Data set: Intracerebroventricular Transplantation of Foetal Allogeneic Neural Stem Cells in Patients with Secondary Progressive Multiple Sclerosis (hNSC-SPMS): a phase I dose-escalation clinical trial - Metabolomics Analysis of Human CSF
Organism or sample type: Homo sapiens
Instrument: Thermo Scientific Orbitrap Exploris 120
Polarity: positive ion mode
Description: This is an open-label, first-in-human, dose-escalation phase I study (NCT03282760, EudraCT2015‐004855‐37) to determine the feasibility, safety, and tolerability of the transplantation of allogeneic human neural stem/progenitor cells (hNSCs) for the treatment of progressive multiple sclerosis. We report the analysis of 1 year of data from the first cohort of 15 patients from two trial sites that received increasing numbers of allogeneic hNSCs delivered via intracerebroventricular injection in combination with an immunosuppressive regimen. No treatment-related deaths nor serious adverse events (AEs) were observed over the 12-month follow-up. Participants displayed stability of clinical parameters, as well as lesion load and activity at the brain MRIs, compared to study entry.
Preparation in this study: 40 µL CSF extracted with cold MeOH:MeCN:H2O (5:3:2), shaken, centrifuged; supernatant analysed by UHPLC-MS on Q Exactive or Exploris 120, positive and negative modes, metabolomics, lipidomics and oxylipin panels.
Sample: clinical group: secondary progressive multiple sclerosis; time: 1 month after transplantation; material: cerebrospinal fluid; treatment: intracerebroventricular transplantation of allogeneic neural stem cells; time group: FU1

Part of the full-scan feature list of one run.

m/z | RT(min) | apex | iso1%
137.9875 | 3.83 | 7.1e5 | -
188.0004 | 3.83 | 4.9e5 | -
125.5296 | 3.83 | 4.7e5 | -
83.0605 | 3.83 | 4.5e5 | -
117.5301 | 3.83 | 4.2e5 | -
129.5357 | 3.83 | 4.1e5 | -
155.9873 | 3.83 | 4.0e5 | -
67.9959 | 3.83 | 3.0e5 | -
248.1476 | 3.83 | 2.8e5 | -
251.9347 | 3.83 | 2.6e5 | -
152.4891 | 3.83 | 2.4e5 | -
147.9705 | 3.83 | 2.3e5 | -
117.0261 | 3.83 | 2.2e5 | -
239.2370 | 3.83 | 2.1e5 | -
127.9722 | 3.83 | 2.0e5 | -
118.0165 | 3.83 | 1.8e5 | -
456.1683 | 3.83 | 1.6e5 | -
172.9774 | 3.84 | 3.8e5 | -
137.0375 | 3.84 | 3.7e5 | -
168.9987 | 3.84 | 3.1e5 | -
161.4943 | 3.84 | 2.9e5 | -
96.9610 | 3.84 | 2.2e5 | -
78.5002 | 3.84 | 1.6e5 | -
360.3192 | 3.84 | 1.6e5 | -
318.7924 | 3.84 | 1.6e5 | -
98.0163 | 3.84 | 3.1e5 | -
117.0245 | 3.84 | 2.6e5 | -
667.1772 | 3.84 | 2.4e5 | 64
133.0328 | 3.84 | 1.9e5 | -
162.9845 | 3.84 | 1.9e5 | -
69.9937 | 3.84 | 1.3e5 | -
89.0029 | 3.84 | 1.3e5 | -
298.0820 | 3.84 | 1.1e5 | -
341.9237 | 3.84 | 1.1e5 | -
81.5206 | 3.85 | 9.3e5 | -
178.9907 | 3.85 | 7.0e5 | -
89.0109 | 3.85 | 4.4e5 | -
300.0552 | 3.85 | 3.3e5 | -
165.9829 | 3.85 | 2.7e5 | -
150.9958 | 3.85 | 2.6e5 | -
129.9790 | 3.85 | 2.6e5 | -
96.5150 | 3.85 | 2.6e5 | -
249.9390 | 3.85 | 2.4e5 | -
141.9950 | 3.85 | 2.0e5 | -
115.5271 | 3.85 | 1.6e5 | -
155.9746 | 3.85 | 1.5e5 | -
522.1367 | 3.85 | 1.4e5 | -
105.0164 | 3.85 | 4.7e5 | -
138.4800 | 3.85 | 3.8e5 | -
259.0286 | 3.85 | 3.3e5 | 40
125.9643 | 3.85 | 2.8e5 | -
193.5039 | 3.85 | 2.8e5 | -
247.4678 | 3.85 | 2.5e5 | -
595.1557 | 3.85 | 1.8e5 | -
127.9795 | 3.85 | 1.7e5 | -
164.9814 | 3.85 | 1.5e5 | -
238.4625 | 3.85 | 1.5e5 | -
252.4601 | 3.85 | 1.5e5 | -
261.8897 | 3.85 | 1.4e5 | -
636.1488 | 3.85 | 1.3e5 | -
100.0141 | 3.86 | 3.2e5 | -
594.1584 | 3.86 | 2.6e5 | -
91.0277 | 3.86 | 1.7e5 | -
147.9838 | 3.86 | 1.5e5 | -
83.0377 | 3.86 | 1.3e5 | -
179.9909 | 3.86 | 1.1e5 | -
279.2318 | 3.86 | 1.0e5 | -
611.1687 | 3.86 | 1.0e5 | -
110.0357 | 3.86 | 9.7e4 | -
555.1764 | 3.86 | 2.9e5 | -
224.9885 | 3.86 | 2.6e5 | -
191.0012 | 3.86 | 2.3e5 | -
129.5244 | 3.86 | 1.9e5 | -
259.8941 | 3.86 | 1.3e5 | -
279.9002 | 3.86 | 1.3e5 | -
119.5168 | 3.86 | 1.3e5 | -
138.9801 | 3.86 | 1.1e5 | -
147.0309 | 3.87 | 8.9e5 | -
119.0294 | 3.87 | 5.5e5 | -
193.9891 | 3.87 | 2.2e5 | -
411.0938 | 3.87 | 9.5e4 | -
136.0618 | 3.87 | 8.9e4 | -
173.0301 | 3.87 | 5.2e5 | -
181.9959 | 3.87 | 3.5e5 | -
166.9907 | 3.87 | 2.3e5 | -
121.9663 | 3.87 | 1.6e5 | -
448.1176 | 3.87 | 1.5e5 | -
562.1294 | 3.88 | 1.6e5 | -
103.9556 | 3.88 | 1.1e5 | -
303.2531 | 3.88 | 8.7e4 | -
150.0142 | 3.89 | 2.9e5 | -
836.0442 | 3.89 | 3.8e5 | -
834.8575 | 3.89 | 2.9e5 | -
131.9299 | 3.89 | 2.5e5 | -
786.6891 | 3.89 | 2.4e5 | -
954.0502 | 3.89 | 1.6e5 | -
327.2531 | 3.89 | 1.4e5 | -
174.9534 | 3.90 | 4.3e5 | -
318.8867 | 3.90 | 3.4e5 | -
955.3350 | 3.90 | 2.8e5 | -
955.0487 | 3.90 | 2.8e5 | -
836.1063 | 3.90 | 2.7e5 | -
891.7801 | 3.90 | 1.6e5 | -
213.9829 | 3.90 | 1.6e5 | -
890.3119 | 3.90 | 1.5e5 | -
785.8062 | 3.90 | 1.5e5 | -
170.9611 | 3.90 | 1.2e5 | -
282.2792 | 3.90 | 8.9e4 | -
955.2637 | 3.90 | 3.4e5 | -
890.2447 | 3.90 | 2.4e5 | -
834.7316 | 3.90 | 2.0e5 | -
199.0294 | 3.90 | 1.6e5 | -
835.9191 | 3.91 | 4.6e5 | -
891.5127 | 3.91 | 3.6e5 | -
835.8560 | 3.91 | 3.1e5 | -
890.5125 | 3.91 | 2.3e5 | -
890.8482 | 3.91 | 1.5e5 | -
165.9942 | 3.91 | 1.0e5 | -
834.6685 | 3.91 | 8.1e4 | -
112.5198 | 3.91 | 5.5e5 | -
953.9775 | 3.91 | 2.3e5 | -
786.9251 | 3.91 | 2.2e5 | -
786.6296 | 3.91 | 2.1e5 | -
954.2644 | 3.91 | 1.9e5 | -
954.3356 | 3.91 | 1.7e5 | -
947.6173 | 3.91 | 1.1e5 | -
817.9769 | 3.91 | 9.4e4 | -
955.1196 | 3.92 | 2.9e5 | -
282.9104 | 3.92 | 2.7e5 | -
834.9830 | 3.92 | 2.4e5 | -
110.0089 | 3.92 | 1.1e5 | -
81.5206 | 3.92 | 8.6e5 | -
891.4466 | 3.92 | 3.5e5 | -
890.4479 | 3.92 | 2.7e5 | -
890.7798 | 3.92 | 1.5e5 | -
891.8476 | 3.92 | 1.5e5 | -
835.6689 | 3.92 | 1.1e5 | -
955.4781 | 3.93 | 2.4e5 | -
835.7324 | 3.93 | 2.0e5 | -
891.9816 | 3.93 | 1.4e5 | -
955.5489 | 3.93 | 1.3e5 | -
891.5801 | 3.93 | 3.1e5 | -
954.1211 | 3.93 | 3.0e5 | -
891.3138 | 3.93 | 1.8e5 | -
953.9061 | 3.93 | 1.7e5 | 100
830.6676 | 3.93 | 1.4e5 | -
834.7966 | 3.93 | 1.4e5 | -
190.0714 | 3.93 | 8.5e4 | -
835.7947 | 3.94 | 3.2e5 | -
890.7133 | 3.94 | 1.6e5 | -
836.1694 | 3.94 | 1.4e5 | -
743.2621 | 3.94 | 1.3e5 | -
786.1599 | 3.94 | 1.1e5 | -
948.7622 | 3.94 | 1.1e5 | -
954.1919 | 3.94 | 1.6e5 | -
785.8656 | 3.94 | 1.6e5 | -
891.3788 | 3.94 | 1.2e5 | -
786.0427 | 3.94 | 1.1e5 | -
271.9165 | 3.94 | 8.8e4 | -
554.1762 | 3.95 | 6.3e5 | -
785.9245 | 3.96 | 1.7e5 | -
743.0401 | 3.96 | 1.2e5 | -
145.0353 | 3.96 | 2.6e5 | -
143.9969 | 3.96 | 8.1e4 | -
119.0295 | 3.97 | 1.1e5 | -
835.2955 | 3.97 | 9.2e4 | -
247.9434 | 3.97 | 8.5e4 | -
91.0276 | 3.97 | 9.5e4 | -
954.3334 | 3.97 | 8.0e4 | -
785.7482 | 3.97 | 1.4e5 | -
835.9807 | 3.98 | 2.6e5 | -
891.3792 | 3.98 | 1.3e5 | -
786.9839 | 3.98 | 1.0e5 | -
834.7979 | 3.98 | 9.0e4 | -
891.9141 | 3.98 | 8.4e4 | -
94.0033 | 3.98 | 8.0e4 | -
891.8456 | 3.98 | 1.6e5 | -
955.3350 | 3.98 | 1.1e5 | -
338.3418 | 3.98 | 9.8e4 | -
786.6896 | 3.98 | 9.0e4 | -
953.6907 | 3.98 | 8.2e4 | -
112.5197 | 3.99 | 2.5e5 | -
953.9773 | 3.99 | 1.4e5 | -
890.6462 | 4.00 | 1.5e5 | -
745.1543 | 4.00 | 8.4e4 | -
955.1917 | 4.01 | 1.4e5 | -
112.5195 | 4.01 | 1.6e5 | -
112.5197 | 4.03 | 2.1e5 | -
90.5070 | 4.04 | 6.7e5 | -
93.0042 | 4.07 | 1.7e5 | -
112.5198 | 4.09 | 1.6e5 | -
102.0096 | 4.10 | 1.3e5 | -
227.9828 | 4.23 | 1.0e5 | -
112.5196 | 4.25 | 9.7e4 | -
112.5197 | 4.30 | 9.8e4 | -
112.5197 | 4.34 | 8.3e4 | -
110.5219 | 4.57 | 1.1e5 | -
90.0085 | 4.60 | 1.1e5 | -
110.5218 | 4.61 | 1.0e5 | -
99.0138 | 4.61 | 2.9e5 | -
90.0084 | 4.64 | 1.2e5 | -
99.0139 | 4.66 | 2.6e5 | -
90.0085 | 4.67 | 1.0e5 | -
90.0085 | 4.74 | 1.1e5 | -
99.0139 | 4.75 | 2.2e5 | -
90.0084 | 4.77 | 9.4e4 | -
90.0085 | 4.79 | 1.1e5 | -
99.0139 | 4.82 | 2.1e5 | -
90.0085 | 4.82 | 1.1e5 | -
90.0085 | 4.88 | 1.1e5 | -
99.0139 | 4.91 | 1.9e5 | -
90.0085 | 4.92 | 9.6e4 | -
